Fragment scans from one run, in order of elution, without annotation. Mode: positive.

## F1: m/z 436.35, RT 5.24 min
Product m/z: 82.066 114.091 156.113 208.145 305.259 306.263 323.269 324.272 389.317 390.316
height: 3.67 3.74 9.01 5.22 43.12 4.95 100.00 12.61 13.73 3.44

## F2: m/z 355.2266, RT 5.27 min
Product m/z: 57.071 103.075 161.060 201.091 217.122 225.090 243.101 257.153 281.154 299.164
height: 100.00 18.19 22.16 32.93 21.89 18.33 73.05 24.63 29.37 44.65

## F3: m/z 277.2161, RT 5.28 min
Product m/z: 67.055 69.070 79.055 81.070 93.070 95.086 107.086 121.101 135.117 149.132
height: 26.93 17.81 56.64 38.01 100.00 31.81 68.51 67.77 61.87 25.59

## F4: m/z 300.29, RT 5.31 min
Product m/z: 57.071 58.066 71.086 85.102 104.071 244.105 282.280 300.290
height: 21.20 35.94 10.21 7.15 59.52 3.29 4.93 100.00

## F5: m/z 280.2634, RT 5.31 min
Product m/z: 55.055 57.071 67.055 69.070 81.070 83.086 95.086 97.102 109.101 121.101
height: 30.42 28.05 53.27 60.06 100.00 57.37 91.65 35.99 57.13 28.88

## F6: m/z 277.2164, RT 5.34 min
Product m/z: 67.055 69.071 79.055 81.070 93.070 95.086 107.086 121.101 135.117 149.132
height: 25.17 16.43 57.42 35.96 100.00 27.10 63.18 65.48 69.53 26.81

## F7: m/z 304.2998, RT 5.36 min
Product m/z: 58.066 91.055 92.058 105.070 212.237 213.241 304.300
height: 36.47 100.00 4.60 4.10 61.72 5.26 73.39

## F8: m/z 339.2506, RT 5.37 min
Product m/z: 57.070 69.070 81.070 83.086 95.086 125.096 156.113 208.145 317.196 339.250
height: 7.67 8.82 11.49 8.82 13.11 8.24 11.16 13.95 9.92 100.00

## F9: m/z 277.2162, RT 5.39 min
Product m/z: 67.055 69.070 79.055 81.070 93.070 95.086 107.086 121.101 135.117 149.132
height: 29.22 17.97 59.62 39.77 100.00 31.71 64.06 69.43 69.92 28.98

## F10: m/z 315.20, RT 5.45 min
Product m/z: 131.085 145.065 147.080 171.080 187.112 188.115 199.111 213.127 227.143 269.189
height: 3.50 3.26 4.71 3.37 100.00 8.34 11.02 6.92 8.53 6.22

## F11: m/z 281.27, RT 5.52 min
Product m/z: 55.055 57.071 67.055 69.070 81.070 83.086 95.086 97.102 109.101 123.117
height: 38.67 31.23 55.08 75.78 96.97 69.48 100.00 49.39 64.01 30.40

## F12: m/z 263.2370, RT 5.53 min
Product m/z: 57.071 67.055 81.070 93.070 95.086 109.101 123.117 133.101 245.226 263.237
height: 22.05 66.02 99.46 23.89 100.00 64.75 26.59 24.39 24.79 28.81

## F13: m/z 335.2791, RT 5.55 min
Product m/z: 57.071 71.086 83.086 85.102 89.060 133.086
height: 53.12 63.33 5.42 58.15 100.00 17.77

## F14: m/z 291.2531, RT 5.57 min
Product m/z: 57.071 71.086 83.086 85.102 89.060 133.086 151.096
height: 76.71 81.15 5.20 76.22 100.00 5.63 6.83

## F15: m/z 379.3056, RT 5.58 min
Product m/z: 55.055 57.071 69.070 71.086 73.065 83.086 85.102 89.060 133.086 208.145
height: 3.22 46.46 4.13 50.49 3.03 7.84 47.88 100.00 23.02 4.68

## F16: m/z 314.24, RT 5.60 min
Product m/z: 147.081 218.869 314.238
height: 2.53 4.53 100.00

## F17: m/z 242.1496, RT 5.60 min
Product m/z: 110.072 125.095 152.118 166.134 167.142 170.092 196.108 210.124 211.131 242.150
height: 20.41 41.70 10.11 44.21 14.98 46.85 72.71 13.64 26.15 100.00

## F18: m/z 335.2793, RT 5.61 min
Product m/z: 57.071 71.086 73.066 83.086 85.102 89.060 107.071 133.086
height: 49.95 56.49 3.24 7.73 47.39 100.00 3.44 19.71

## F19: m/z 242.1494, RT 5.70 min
Product m/z: 110.072 125.095 152.118 166.134 167.141 170.092 196.108 210.124 211.131 242.150
height: 20.50 48.36 10.22 57.03 14.51 48.78 83.25 15.21 26.12 100.00

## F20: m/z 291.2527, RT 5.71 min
Product m/z: 57.071 69.070 71.086 85.102 89.060 133.086
height: 52.93 3.07 54.69 47.58 100.00 3.72

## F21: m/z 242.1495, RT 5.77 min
Product m/z: 110.072 125.095 152.118 166.134 167.142 170.092 196.108 210.124 211.131 242.150
height: 20.95 51.51 10.59 48.46 16.81 52.29 78.03 14.53 27.59 100.00

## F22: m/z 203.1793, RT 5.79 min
Product m/z: 81.070 95.086 105.070 107.086 109.101 119.086 133.101 147.117 161.132 203.179
height: 24.12 46.04 66.46 21.85 43.77 39.06 49.00 100.00 31.15 89.75

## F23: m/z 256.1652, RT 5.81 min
Product m/z: 154.097 156.113 166.134 184.108 197.116 210.124 211.127 224.139 225.147 256.165
height: 5.19 7.85 11.63 51.76 5.82 74.17 5.80 12.49 58.89 100.00

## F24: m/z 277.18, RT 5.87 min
Product m/z: 67.055 79.055 81.070 93.070 95.086 107.086 121.101 135.117 149.132 235.169
height: 23.00 43.04 36.25 100.00 23.75 52.64 31.79 34.86 20.47 48.88

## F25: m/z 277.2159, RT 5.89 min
Product m/z: 67.055 79.055 81.070 93.070 95.086 107.086 121.101 135.117 149.132 235.169
height: 23.44 47.22 40.72 100.00 25.56 55.66 32.54 35.67 21.31 27.03

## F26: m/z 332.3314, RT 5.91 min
Product m/z: 58.066 91.055 92.058 240.269 241.272 332.331
height: 38.16 100.00 3.71 61.33 5.47 75.00

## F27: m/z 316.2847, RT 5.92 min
Product m/z: 57.071 70.066 88.076 106.087 255.232 298.275
height: 3.81 12.35 66.36 100.00 21.96 3.20

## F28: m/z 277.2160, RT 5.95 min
Product m/z: 67.055 69.070 79.055 81.034 81.070 93.070 95.049 95.086 107.086 277.216
height: 77.39 66.11 61.38 72.22 90.87 100.00 63.87 46.83 61.91 50.10

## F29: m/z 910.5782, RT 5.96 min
Product m/z: 184.108 203.107 208.144 210.124 217.159 219.174 225.147 254.150 256.165 259.169
height: 14.23 15.48 31.91 18.54 16.27 12.52 26.32 10.89 100.00 80.32

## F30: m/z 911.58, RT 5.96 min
Product m/z: 184.108 203.107 208.144 210.124 217.159 225.147 256.166 257.169 259.169 260.172
height: 16.69 15.75 34.55 20.36 18.01 28.32 100.00 15.98 75.59 19.63

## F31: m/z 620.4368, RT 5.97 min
Product m/z: 57.071 87.044 89.060 121.065 133.086 147.080 149.096 165.091 233.190 277.216
height: 62.94 15.26 100.00 25.93 35.60 13.88 4.34 12.00 32.89 16.38

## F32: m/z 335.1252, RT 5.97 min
Product m/z: 91.054 204.113 218.092 262.155 263.158 288.170 289.173 302.186 303.193 335.126
height: 4.28 7.34 12.63 39.01 8.56 100.00 25.02 13.31 17.15 5.06

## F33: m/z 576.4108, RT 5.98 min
Product m/z: 57.071 87.045 89.060 121.065 133.086 147.080 165.091 233.190 242.150 277.216
height: 63.72 11.82 100.00 31.67 32.01 13.71 14.43 32.91 13.43 16.94

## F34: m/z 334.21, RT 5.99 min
Product m/z: 204.113 218.092 262.155 275.162 288.171 289.174 302.186 303.194 334.212
height: 6.49 11.43 35.50 4.12 100.00 9.82 13.66 16.74 9.89

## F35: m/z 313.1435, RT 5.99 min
Product m/z: 57.071 91.055 92.058 149.023 218.868
height: 4.71 100.00 5.27 29.91 5.99

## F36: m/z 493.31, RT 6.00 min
Product m/z: 124.087 164.118 166.134 167.142 179.142 194.129 402.348 444.395 474.406 493.312
height: 17.69 100.00 37.89 14.78 13.16 88.77 25.42 14.16 20.23 88.53

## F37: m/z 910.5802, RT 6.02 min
Product m/z: 184.108 203.107 208.144 210.124 217.159 219.174 225.147 254.150 256.166 259.169
height: 13.83 16.13 30.13 19.97 17.10 10.66 26.68 10.78 100.00 75.49

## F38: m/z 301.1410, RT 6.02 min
Product m/z: 57.070 165.978 183.988 197.012 245.078 253.074 268.012 301.141
height: 4.20 100.00 3.60 3.88 13.04 11.46 3.26 45.25

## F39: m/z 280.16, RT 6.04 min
Product m/z: 57.071 149.023 150.027
height: 27.08 100.00 15.83

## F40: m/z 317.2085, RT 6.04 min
Product m/z: 57.071 131.000 193.977 194.974 196.974 214.985 219.990 220.994 238.000 317.209
height: 9.59 11.85 5.17 19.60 100.00 40.09 86.13 5.29 21.88 58.84

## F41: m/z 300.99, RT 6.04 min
Product m/z: 165.978 183.988 245.079 253.075 300.992
height: 52.78 1.77 3.40 1.90 100.00

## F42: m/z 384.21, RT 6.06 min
Product m/z: 207.063 225.073 267.120 268.123 271.078 281.136 282.139 327.141 328.145 384.207
height: 31.24 8.52 59.47 14.25 8.96 56.84 13.75 100.00 26.41 86.49

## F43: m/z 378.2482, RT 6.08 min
Product m/z: 57.071 129.018 139.003 149.023 157.014 185.081 204.958 220.954 222.970 266.959
height: 3.51 100.00 3.27 17.57 3.58 34.55 3.29 3.34 17.82 15.87

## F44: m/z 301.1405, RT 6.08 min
Product m/z: 64.006 72.027 73.102 99.084 110.904 165.153 165.979 235.064 253.074 301.140
height: 100.00 7.59 8.73 7.30 7.64 6.84 69.73 33.81 44.99 41.00

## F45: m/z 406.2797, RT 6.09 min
Product m/z: 57.071 64.022 95.086 129.018 134.993 157.013 185.081 186.084 208.145 212.119
height: 12.87 32.79 4.10 100.00 4.01 4.10 36.77 3.38 5.14 3.84

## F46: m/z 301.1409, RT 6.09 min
Product m/z: 56.965 131.039 149.049 197.012 235.065 253.075 254.078 271.085 297.064 301.141
height: 15.50 19.64 22.88 14.10 27.78 100.00 11.68 26.68 11.24 27.59

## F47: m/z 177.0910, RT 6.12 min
Product m/z: 91.055 117.070 119.086 120.089 129.070 147.080 148.084 149.060 150.063 177.091
height: 15.04 4.32 100.00 6.10 6.30 56.74 4.15 50.54 3.16 40.36

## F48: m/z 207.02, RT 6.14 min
Product m/z: 115.964 124.087 133.975 149.024 150.027 164.119
height: 100.00 3.27 22.71 3.97 9.06 3.18

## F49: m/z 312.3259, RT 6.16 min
Product m/z: 57.071 70.066 71.050 71.086 72.081 85.102 88.076 312.326
height: 26.73 46.04 5.54 19.01 4.61 11.75 100.00 4.68

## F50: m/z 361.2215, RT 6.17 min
Product m/z: 57.071 91.055 129.018 130.022 139.002 157.013 185.081 200.093 201.096
height: 6.40 4.83 100.00 3.34 3.25 5.57 9.12 55.66 10.86

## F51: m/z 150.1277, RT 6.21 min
Product m/z: 51.941 67.935 68.943 85.946 126.972 132.102 140.951 144.982 146.974 150.128
height: 2.36 18.96 4.46 2.82 17.58 3.00 17.81 4.55 3.43 100.00

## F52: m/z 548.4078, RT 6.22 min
Product m/z: 82.065 208.144 256.092 256.165 306.145 324.155 325.158 436.281 437.284
height: 3.28 18.58 4.81 3.11 4.09 100.00 9.23 57.47 9.03

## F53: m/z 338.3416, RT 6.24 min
Product m/z: 55.055 57.071 69.070 70.066 71.050 71.086 83.086 88.076 97.101 338.341
height: 15.72 10.91 29.30 47.17 5.24 5.87 23.19 100.00 15.95 5.08

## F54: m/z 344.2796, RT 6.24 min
Product m/z: 67.055 69.070 71.086 79.055 81.070 85.102 93.070 95.086 107.086 121.101
height: 54.74 51.81 34.45 33.81 68.26 44.70 61.96 100.00 46.02 76.86

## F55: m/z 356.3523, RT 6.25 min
Product m/z: 55.055 57.071 63.911 63.915 69.071 70.066 71.086 83.086 88.076 97.102
height: 7.75 12.92 8.72 9.16 19.70 29.44 7.80 15.53 100.00 9.30

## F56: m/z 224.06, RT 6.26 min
Product m/z: 57.071 137.964 155.975 156.984 159.945 167.994 168.996 177.956 200.973 224.056
height: 5.43 7.45 39.70 11.25 6.38 100.00 5.69 27.66 7.48 13.83

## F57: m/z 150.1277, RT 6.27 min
Product m/z: 67.935 68.943 85.946 126.972 128.951 132.102 140.951 144.982 146.974 150.128
height: 20.04 4.75 3.07 17.81 2.65 2.71 17.92 4.93 3.67 100.00

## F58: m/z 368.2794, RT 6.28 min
Product m/z: 60.045 67.055 71.086 81.070 93.070 95.086 121.101 139.112 308.258 368.279
height: 38.06 34.18 35.35 33.72 28.00 47.09 27.03 27.44 100.00 58.30

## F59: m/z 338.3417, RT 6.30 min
Product m/z: 55.055 57.071 69.070 70.066 71.050 71.086 83.086 88.076 97.101 111.117
height: 15.83 11.78 31.05 46.02 5.50 5.97 23.38 100.00 14.47 4.67

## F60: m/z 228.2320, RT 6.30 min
Product m/z: 57.071 69.070 71.086 74.061 85.102 88.076 95.086 102.092 116.107 228.232
height: 7.04 2.11 2.94 3.27 1.65 15.70 2.02 8.78 3.46 100.00

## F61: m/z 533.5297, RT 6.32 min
Product m/z: 55.055 67.055 69.070 81.070 83.086 95.086 97.102 109.101 121.101 123.117
height: 22.44 56.84 48.32 89.21 38.75 100.00 30.27 58.45 23.85 25.93

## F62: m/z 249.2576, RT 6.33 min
Product m/z: 55.055 67.055 69.070 81.070 83.086 95.086 97.101 109.101 123.117 203.881
height: 13.42 66.65 20.74 86.18 18.77 100.00 16.22 56.98 17.58 10.88

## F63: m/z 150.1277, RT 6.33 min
Product m/z: 67.935 68.943 85.946 126.972 128.951 132.102 140.951 144.982 146.974 150.128
height: 19.36 4.67 3.08 17.46 2.45 2.96 18.09 5.00 3.92 100.00

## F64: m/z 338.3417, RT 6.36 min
Product m/z: 55.055 57.071 69.070 70.066 71.050 71.086 72.081 83.086 88.076 97.101
height: 16.66 14.70 29.93 44.29 5.72 9.16 5.19 26.93 100.00 15.03

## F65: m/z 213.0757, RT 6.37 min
Product m/z: 57.071 68.998 88.076 111.008 139.003 140.006 157.013
height: 19.27 4.97 6.99 30.74 100.00 4.33 20.98

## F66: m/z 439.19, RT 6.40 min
Product m/z: 116.972 307.099 309.115 310.112 311.130 325.109 327.126 329.141 357.136 373.131
height: 100.00 12.79 33.62 8.48 26.76 8.44 8.04 13.33 21.24 23.22

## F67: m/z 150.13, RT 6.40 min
Product m/z: 67.935 68.943 85.946 126.972 128.951 132.102 140.951 144.983 146.974 150.128
height: 21.80 4.81 3.47 20.18 2.92 2.83 20.68 5.76 4.45 100.00

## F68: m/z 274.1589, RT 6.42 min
Product m/z: 105.070 106.073 170.095 182.096 183.100 196.112 197.120 258.127 259.132 274.159
height: 13.40 0.58 0.62 8.22 0.64 0.96 2.35 1.43 0.82 100.00

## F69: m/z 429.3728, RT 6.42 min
Product m/z: 57.071 71.086 149.096 163.112 164.083 165.091 177.091 191.106 205.122 311.294
height: 19.64 14.54 9.10 15.97 9.36 100.00 15.44 12.65 15.66 39.55

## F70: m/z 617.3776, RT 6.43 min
Product m/z: 57.071 89.060 180.084 190.134 222.106 238.101 239.104 253.124 363.275 364.279
height: 3.59 6.68 3.96 4.69 25.85 100.00 5.55 20.85 47.68 5.68

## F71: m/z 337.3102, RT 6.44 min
Product m/z: 55.055 57.071 67.055 69.071 71.086 81.070 83.086 95.086 97.102 109.101
height: 51.07 48.95 27.95 100.00 35.18 54.69 89.21 50.68 75.44 31.91

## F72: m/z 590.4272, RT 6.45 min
Product m/z: 57.071 71.086 85.102 87.044 89.060 121.065 133.086 147.080 247.205 291.232
height: 22.50 45.04 26.25 13.11 100.00 23.40 29.66 11.21 23.73 12.15

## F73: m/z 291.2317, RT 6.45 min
Product m/z: 81.070 95.086 105.070 109.101 121.101 135.117 137.132 149.133 231.211 291.232
height: 37.74 51.51 25.34 28.15 35.96 40.06 32.23 51.76 100.00 43.43

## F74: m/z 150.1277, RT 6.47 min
Product m/z: 67.935 68.943 85.946 126.972 128.951 132.102 140.951 144.982 146.974 150.128
height: 21.89 4.65 3.06 18.88 3.00 2.27 20.50 5.25 4.06 100.00

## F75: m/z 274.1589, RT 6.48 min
Product m/z: 65.038 105.070 106.073 170.096 182.096 196.112 197.120 258.127 259.132 274.159
height: 0.86 12.84 0.70 0.68 8.31 1.02 1.79 1.45 0.96 100.00

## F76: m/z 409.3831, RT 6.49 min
Product m/z: 81.070 95.086 107.086 109.101 121.101 123.117 135.117 137.132 142.098 149.132
height: 68.85 100.00 23.40 39.58 22.55 29.69 27.76 80.57 24.88 17.93

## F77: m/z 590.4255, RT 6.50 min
Product m/z: 57.071 71.086 85.102 87.045 89.060 121.065 133.086 165.091 208.145 247.206
height: 23.06 44.48 25.46 13.40 100.00 26.42 31.40 11.06 11.14 23.56

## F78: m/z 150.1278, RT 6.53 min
Product m/z: 67.935 68.943 85.946 126.972 128.951 132.102 140.951 144.982 146.974 150.128
height: 22.29 5.66 3.62 20.25 2.88 2.34 20.32 5.57 4.44 100.00

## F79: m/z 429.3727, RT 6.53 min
Product m/z: 57.071 71.086 149.096 163.112 165.091 177.091 191.106 205.122 311.294 325.328
height: 19.79 13.40 9.66 14.59 100.00 14.50 12.88 13.42 31.49 9.50

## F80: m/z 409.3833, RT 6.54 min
Product m/z: 81.070 95.086 105.070 107.086 109.101 121.101 123.117 135.117 137.133 149.133
height: 59.77 100.00 21.12 20.63 44.70 26.46 27.08 25.61 84.96 18.73

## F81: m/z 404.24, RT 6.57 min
Product m/z: 57.071 61.029 111.008 129.018 130.022 139.003 157.013 185.081 186.084
height: 5.25 4.21 3.30 100.00 8.50 29.10 17.87 26.49 5.33

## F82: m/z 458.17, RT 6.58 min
Product m/z: 131.000 156.980 173.011 191.021 201.006 203.021 219.016 221.032 233.032 275.079
height: 63.18 30.91 46.04 21.84 48.32 100.00 51.42 17.69 33.54 33.54

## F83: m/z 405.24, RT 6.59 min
Product m/z: 57.071 129.018 130.022 131.023 139.003 140.006 157.013 158.017 185.081 186.084
height: 7.30 100.00 36.18 8.57 28.10 11.96 16.99 8.29 22.08 18.53

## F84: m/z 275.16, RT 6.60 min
Product m/z: 105.070 106.074 180.081 181.088 182.092 196.112 197.115
height: 25.27 3.18 8.93 22.41 4.29 100.00 24.58

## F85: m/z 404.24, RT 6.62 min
Product m/z: 57.071 61.029 111.008 129.018 130.022 139.003 157.013 185.081 186.084
height: 5.33 3.88 3.41 100.00 10.12 31.69 17.43 28.34 4.94

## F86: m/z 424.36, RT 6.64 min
Product m/z: 89.060 133.086 207.063 281.135 309.132 327.142 365.194
height: 100.00 37.55 19.25 43.04 11.91 9.53 69.14

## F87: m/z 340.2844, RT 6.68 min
Product m/z: 57.071 60.045 69.070 70.066 83.086 88.076 97.102 142.159 280.263 298.274
height: 30.62 100.00 47.68 31.54 45.12 65.92 35.67 33.23 33.45 64.31

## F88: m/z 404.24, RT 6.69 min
Product m/z: 57.071 61.029 129.018 130.022 139.003 157.013 185.081 186.084 251.146 252.149
height: 6.92 4.57 100.00 9.91 19.15 25.73 26.93 6.24 6.70 3.70

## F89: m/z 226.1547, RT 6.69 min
Product m/z: 70.066 82.066 97.076 99.092 125.071 179.118 180.113 194.129 195.136 226.155
height: 29.88 61.62 35.03 39.26 49.17 23.66 33.15 21.45 77.73 100.00

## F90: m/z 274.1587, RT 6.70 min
Product m/z: 105.070 129.018 180.080 181.088 196.112 197.115 274.158
height: 24.02 4.41 7.12 18.87 100.00 8.33 6.74

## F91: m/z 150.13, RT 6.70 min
Product m/z: 51.941 67.935 68.943 85.946 126.972 128.951 140.951 144.982 146.974 150.127
height: 2.37 21.39 5.07 3.43 19.35 2.66 19.02 5.40 3.80 100.00

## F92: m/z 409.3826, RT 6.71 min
Product m/z: 69.070 81.070 95.086 107.086 109.101 121.101 123.117 135.117 137.132 149.132
height: 18.41 62.06 100.00 25.17 41.26 25.66 27.73 25.95 82.76 22.77

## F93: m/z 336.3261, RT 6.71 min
Product m/z: 55.055 57.071 67.055 69.070 81.070 83.086 95.086 97.102 109.101 123.117
height: 32.89 36.55 48.17 72.46 90.19 74.80 100.00 54.49 65.58 31.32

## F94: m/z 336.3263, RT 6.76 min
Product m/z: 55.055 57.071 67.055 69.071 81.070 83.086 89.060 95.086 97.102 109.101
height: 41.43 55.13 55.52 83.06 100.00 71.97 44.09 96.78 61.77 73.19

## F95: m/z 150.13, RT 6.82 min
Product m/z: 51.941 67.936 68.943 85.946 126.972 128.951 140.951 144.983 146.974 150.128
height: 2.12 18.35 4.49 2.77 17.54 2.56 16.98 4.53 3.23 100.00

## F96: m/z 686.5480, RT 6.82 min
Product m/z: 126.103 168.113 190.134 192.150 208.145 209.149 222.160 223.163 224.139 686.549
height: 4.78 11.65 4.51 5.26 100.00 7.37 57.03 3.81 17.57 8.22

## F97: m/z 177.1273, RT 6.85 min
Product m/z: 119.086 121.101 133.101 135.080 137.096 147.091 149.096 149.132 161.096 177.127
height: 40.62 4.85 8.75 14.26 42.11 4.82 6.73 15.82 15.59 100.00

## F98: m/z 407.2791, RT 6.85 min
Product m/z: 57.071 69.070 71.086 89.060 111.117 124.087 149.023 150.027
height: 18.19 31.15 16.69 12.83 7.24 4.16 100.00 4.72

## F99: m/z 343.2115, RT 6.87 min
Product m/z: 57.071 64.091 111.008 139.003 140.006 157.013
height: 11.98 4.26 3.85 100.00 3.95 49.76

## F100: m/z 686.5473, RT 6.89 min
Product m/z: 126.103 180.149 192.149 194.129 208.144 209.148 222.160 223.164 224.139 686.547
height: 6.12 4.05 8.86 3.16 100.00 6.00 84.77 4.51 26.49 8.06

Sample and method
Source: Euphorbiaceae
MS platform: Q-Exactive Plus
Preparation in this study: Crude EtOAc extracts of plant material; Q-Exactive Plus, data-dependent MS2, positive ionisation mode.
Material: plant crude extract
Setting: New Caledonia
Method: Q-Exactive Plus, ddMS2, positive mode
Extract: ethyl acetate
Title: New Caledonian Euphorbiaceae part1
Keywords: euphorbiaceae, new-caledonia
